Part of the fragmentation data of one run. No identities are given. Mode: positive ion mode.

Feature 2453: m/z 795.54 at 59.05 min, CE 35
273.26 12
299.43 13
314.40 9
329.24 10
331.15 12
343.64 9
387.27 10
389.48 17
429.26 12
445.25 18
447.43 36
487.41 46
503.63 29
505.42 37
545.37 44
547.34 9
561.60 9
563.67 11
603.43 68
604.45 17
619.58 27
621.62 20
622.53 10
661.57 79
662.72 51
677.52 20
679.72 15
680.57 20
719.63 58
720.52 39
737.69 100
738.87 29
777.35 22
777.97 12
778.73 10
795.88 60

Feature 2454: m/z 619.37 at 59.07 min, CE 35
515.41 16
573.36 100
574.53 9

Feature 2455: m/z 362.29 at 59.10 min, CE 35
254.30 4
327.22 100
343.58 7
344.52 17
345.21 29

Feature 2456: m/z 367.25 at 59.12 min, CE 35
109.21 8
152.16 4
182.72 6
192.85 6
210.26 7
256.42 6
277.29 7
294.99 7
311.22 25
313.33 6
319.00 14
321.24 6
331.40 6
339.24 13
349.23 100

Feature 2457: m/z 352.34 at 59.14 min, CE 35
127.06 7
311.17 100
328.55 26
329.37 8
334.15 5
335.36 5

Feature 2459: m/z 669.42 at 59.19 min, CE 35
199.05 6
214.93 6
227.06 7
243.16 24
257.15 8
259.18 4
271.23 26
272.25 6
273.30 5
287.15 32
301.23 5
303.26 10
315.28 19
331.12 52
332.21 8
347.26 16
359.23 9
375.33 16
391.18 18
419.25 100
420.33 8
435.26 47
463.24 24
464.45 4
557.41 73
558.41 14
597.35 61
598.36 10

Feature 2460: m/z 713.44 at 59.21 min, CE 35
215.15 7
229.12 6
243.07 18
257.10 6
259.32 9
271.23 28
287.26 32
302.95 6
315.33 28
317.43 10
331.12 14
345.18 11
347.54 21
359.52 9
375.32 60
376.34 7
391.19 48
392.39 6
403.36 10
419.45 18
435.22 63
436.23 7
447.33 10
463.36 100
464.22 18
479.34 83
480.26 17
507.46 15
543.05 11
601.45 52
641.60 94
642.61 9
655.51 11
667.53 6
670.59 7
695.39 5

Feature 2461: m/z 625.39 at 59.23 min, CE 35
199.10 18
213.05 5
215.01 12
227.24 7
243.10 26
245.20 4
257.19 14
259.21 7
271.09 51
272.22 8
287.16 69
288.22 5
303.24 18
315.28 27
331.27 25
347.17 13
348.50 4
359.35 12
360.30 4
361.32 9
375.25 100
376.30 4
391.37 55
392.30 5
419.37 52
493.53 7
513.44 98
514.41 10
553.45 80
554.62 19
567.34 6

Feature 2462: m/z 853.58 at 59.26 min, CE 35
331.31 18
335.10 8
389.38 30
429.36 12
447.58 24
487.59 7
489.34 8
505.39 34
546.60 8
561.46 13
562.37 8
563.39 19
603.65 41
604.55 16
619.54 26
621.62 6
661.30 7
661.96 14
662.80 15
677.51 26
678.66 16
719.75 47
720.58 53
735.22 11
737.70 14
752.91 16
762.85 9
777.74 25
778.63 29
795.74 62
796.76 13
806.55 8
810.70 10
824.67 8
835.54 16
853.62 100

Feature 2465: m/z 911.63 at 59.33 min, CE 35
331.33 11
371.34 7
387.53 13
389.53 15
447.35 23
503.45 13
505.21 30
506.40 20
545.42 35
561.57 25
563.40 18
596.81 8
603.40 44
604.52 14
619.53 34
620.58 16
661.43 67
677.55 35
679.44 26
719.54 81
720.56 9
735.80 14
737.67 33
777.66 65
778.75 37
794.64 20
795.86 9
835.06 7
835.77 50
836.72 31
852.86 10
853.72 73
854.78 16
893.92 12
895.01 9
911.71 100

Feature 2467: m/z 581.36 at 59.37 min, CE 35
171.09 20
183.28 14
199.08 23
212.66 9
213.79 15
243.22 47
258.70 5
259.38 12
271.25 41
273.41 22
287.25 44
288.37 5
303.23 8
315.29 30
316.28 8
331.19 70
332.40 9
347.26 24
360.12 13
375.15 26
376.03 7
411.46 14
451.30 5
469.36 100
470.13 17
474.03 12
509.43 42
510.47 16
519.47 11
522.67 5
534.17 7
537.75 8
546.06 7
562.37 8
563.31 12
581.20 7

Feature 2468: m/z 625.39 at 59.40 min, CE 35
228.31 9
229.28 7
236.25 8
243.34 9
257.27 12
259.45 14
271.11 23
287.16 57
301.43 15
302.03 8
303.10 11
315.27 21
331.43 10
359.58 12
360.28 9
361.34 14
375.35 100
376.29 17
379.32 6
391.30 40
419.41 30
420.15 7
449.19 21
465.82 17
480.15 15
491.51 8
513.46 74
514.72 39
530.73 10
548.80 10
553.33 39
554.32 16
571.20 8
580.72 7
582.61 15
607.68 7

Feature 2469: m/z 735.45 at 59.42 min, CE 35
631.51 16
689.54 100
690.56 21

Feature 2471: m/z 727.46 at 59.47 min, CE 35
271.17 4
287.28 9
375.32 9
391.29 5
419.32 5
435.30 6
463.31 21
479.37 7
507.36 5
601.36 22
641.47 100
642.44 23
655.44 8

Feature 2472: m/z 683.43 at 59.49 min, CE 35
243.22 5
331.27 10
391.30 5
419.34 17
435.45 8
463.44 7
557.50 17
597.43 100
598.44 18
611.51 7

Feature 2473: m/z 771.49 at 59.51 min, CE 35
257.36 16
271.33 6
287.16 12
346.97 9
375.38 8
391.46 10
419.40 15
435.21 22
464.16 11
479.51 8
507.42 40
508.45 16
523.40 6
551.57 18
552.46 6
637.54 5
645.49 24
672.64 4
685.56 100
686.41 40
699.46 22
752.68 5
756.65 4

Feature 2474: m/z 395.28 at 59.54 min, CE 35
134.29 32
211.33 51
214.96 22
230.00 18
235.23 44
258.95 48
279.54 24
301.23 30
319.28 19
321.27 39
341.02 24
348.09 19
352.31 24
366.34 35
375.07 38
376.40 100
377.38 52

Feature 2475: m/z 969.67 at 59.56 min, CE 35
331.66 17
389.37 49
429.50 11
487.34 15
505.41 14
547.54 15
561.20 11
603.47 96
619.76 20
621.30 16
660.62 32
661.77 8
681.04 11
719.47 17
735.77 27
777.53 41
836.72 40
852.69 33
853.78 25
893.71 27
894.53 24
910.78 18
911.77 75
913.20 24
932.79 37
969.75 100

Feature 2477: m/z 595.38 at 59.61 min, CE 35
183.66 6
215.02 5
243.14 19
271.20 16
287.27 7
303.29 5
315.10 4
331.25 34
332.47 6
347.19 12
375.38 10
469.40 57
470.47 10
509.35 100
510.49 19
523.54 7
548.38 4

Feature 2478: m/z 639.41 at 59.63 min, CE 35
199.23 4
243.13 7
287.08 11
303.11 8
331.32 4
347.56 7
375.34 29
376.43 6
391.41 5
419.43 5
513.27 33
553.54 100
554.57 10

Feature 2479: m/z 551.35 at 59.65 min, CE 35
171.13 5
199.19 16
243.74 11
271.09 9
287.16 38
303.16 9
317.96 5
331.25 7
425.31 100
426.14 17
465.31 81
466.36 14
477.23 4
479.43 13
480.48 4
495.23 12
505.57 7
507.38 4
533.14 5

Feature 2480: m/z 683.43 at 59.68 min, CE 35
287.39 5
303.17 4
331.29 11
347.38 10
359.47 4
375.83 5
391.39 5
419.41 21
435.41 16
436.37 4
557.54 22
597.40 100
598.41 14
611.60 7

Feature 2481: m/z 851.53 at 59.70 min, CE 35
689.30 5
747.58 10
805.63 100
806.76 23

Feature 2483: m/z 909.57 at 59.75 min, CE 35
805.76 9
863.71 100
864.74 26

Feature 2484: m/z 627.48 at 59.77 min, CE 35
267.61 52
273.38 23
287.93 45
311.53 25
325.13 70
371.33 45
400.56 39
486.65 25
514.57 71
543.60 61
567.30 100
569.78 51
580.72 33
584.40 29
596.64 33
609.78 70

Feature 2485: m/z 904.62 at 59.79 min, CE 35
316.87 51
375.30 16
389.52 55
403.35 100
419.63 24
491.33 19
551.61 15
596.51 15
639.67 29
655.09 45
817.58 66
818.64 65
819.71 14
827.59 88
831.46 24
833.01 36
887.15 26

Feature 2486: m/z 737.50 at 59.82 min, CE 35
280.39 12
283.32 6
298.06 10
336.20 9
430.50 6
437.53 5
446.59 7
472.51 8
487.79 11
503.55 7
505.53 6
506.44 5
507.49 12
546.40 8
561.33 10
574.60 7
600.67 12
601.44 9
602.66 5
627.35 13
632.60 21
643.74 6
645.44 6
661.46 19
675.45 18
676.86 6
678.91 6
679.54 7
690.66 100
691.62 39
701.41 8
719.63 50
720.35 6
737.63 5

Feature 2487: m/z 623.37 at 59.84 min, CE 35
227.26 31
271.13 42
286.82 14
315.41 19
330.43 16
332.79 5
359.30 22
362.09 7
369.50 13
375.07 25
380.07 11
403.27 20
417.18 10
423.28 4
473.95 24
497.33 76
505.45 6
514.22 6
535.12 30
536.40 20
537.46 100
551.38 12
577.57 52
581.52 18
595.46 22
604.61 13
605.64 17
606.35 13

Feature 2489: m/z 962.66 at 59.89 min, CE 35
317.85 35
407.17 21
434.97 77
569.60 51
591.07 29
872.28 94
906.38 100
944.50 73

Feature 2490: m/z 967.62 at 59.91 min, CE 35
805.66 4
863.69 11
921.71 100
922.72 18

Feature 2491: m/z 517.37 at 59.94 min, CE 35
166.19 21
174.88 40
195.16 37
319.80 26
349.45 25
353.22 40
381.12 94
381.86 24
391.30 15
405.55 34
415.37 38
458.20 30
470.13 100
471.25 20
473.54 43
489.28 38
490.16 25
499.51 98
503.16 69

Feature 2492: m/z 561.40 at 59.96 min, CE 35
165.10 17
206.96 28
243.42 57
246.03 11
247.10 17
265.24 17
287.26 38
294.86 11
309.95 13
313.25 23
316.71 23
337.62 20
349.37 19
380.07 20
393.09 23
394.47 15
400.46 17
416.28 9
424.88 22
445.47 11
469.14 40
477.36 15
504.13 11
515.25 86
516.56 38
517.51 22
525.50 12
537.78 23
543.44 100
544.24 62
545.16 20

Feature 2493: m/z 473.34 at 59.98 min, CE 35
165.26 31
183.04 12
188.12 9
197.06 13
213.11 17
231.00 30
275.41 11
296.44 14
304.93 15
331.48 20
345.34 62
353.12 11
360.34 11
365.43 16
403.58 22
411.37 20
416.16 13
418.26 14
425.21 71
426.07 10
427.54 75
431.53 15
437.92 12
445.28 12
453.42 8
455.17 100
455.96 17
457.03 21

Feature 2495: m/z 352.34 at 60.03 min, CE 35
126.91 6
282.31 5
311.29 100
328.86 41

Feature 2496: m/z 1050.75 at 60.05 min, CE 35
444.62 33
459.50 100
483.50 77
710.15 26
815.35 41
820.63 55
903.61 51
914.64 39
917.43 27
974.65 22
990.70 28
992.52 34
1006.79 45
1031.95 86

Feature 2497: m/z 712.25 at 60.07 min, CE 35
356.25 4
526.26 28
527.25 6
542.27 100
543.38 29

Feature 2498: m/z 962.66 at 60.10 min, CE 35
396.50 16
419.51 21
478.45 24
484.40 39
608.83 36
661.89 17
688.60 14
707.57 73
754.60 52
785.41 10
824.28 84
854.20 15
860.88 72
875.62 29
904.38 26
943.47 100
944.16 44
945.02 25

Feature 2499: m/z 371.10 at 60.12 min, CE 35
353.22 7
355.03 100

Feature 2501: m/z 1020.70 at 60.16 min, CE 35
396.59 11
540.41 6
542.66 36
553.36 14
585.60 17
614.34 5
680.70 17
724.06 18
727.73 5
742.06 33
784.53 9
799.76 14
858.38 11
902.18 13
927.27 23
928.17 28
935.01 20
940.23 13
943.29 8
957.34 5
965.95 8
973.64 26
984.71 6
989.84 20
992.47 19
998.74 11
1001.34 28
1002.41 100
1012.17 9

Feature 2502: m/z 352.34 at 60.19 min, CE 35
127.34 5
282.19 4
311.25 100
328.12 5
328.97 44
335.31 6

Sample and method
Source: Homo sapiens
Mass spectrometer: Thermo LTQ XL
Study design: In-gel proteomic characterization of pooled exercise-induced sweat to deepen coverage of the sweat protein content. Pooled sweat was separated on two SDS-PAGE gels with different loading (peptide-based vs protein-based), and gel slices were analysed.
Sample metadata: treatment: exercise on treadmill; method: gel loaded with 2ug_Protein; fraction: gel slice D; material: sweat; chromatography: Reversed phase; Easy-Spray PepMap 50µm x 150µm, 100Å, 2µm
Title: The in-gel proteomic characterization of exercise-induced sweat - (part III)
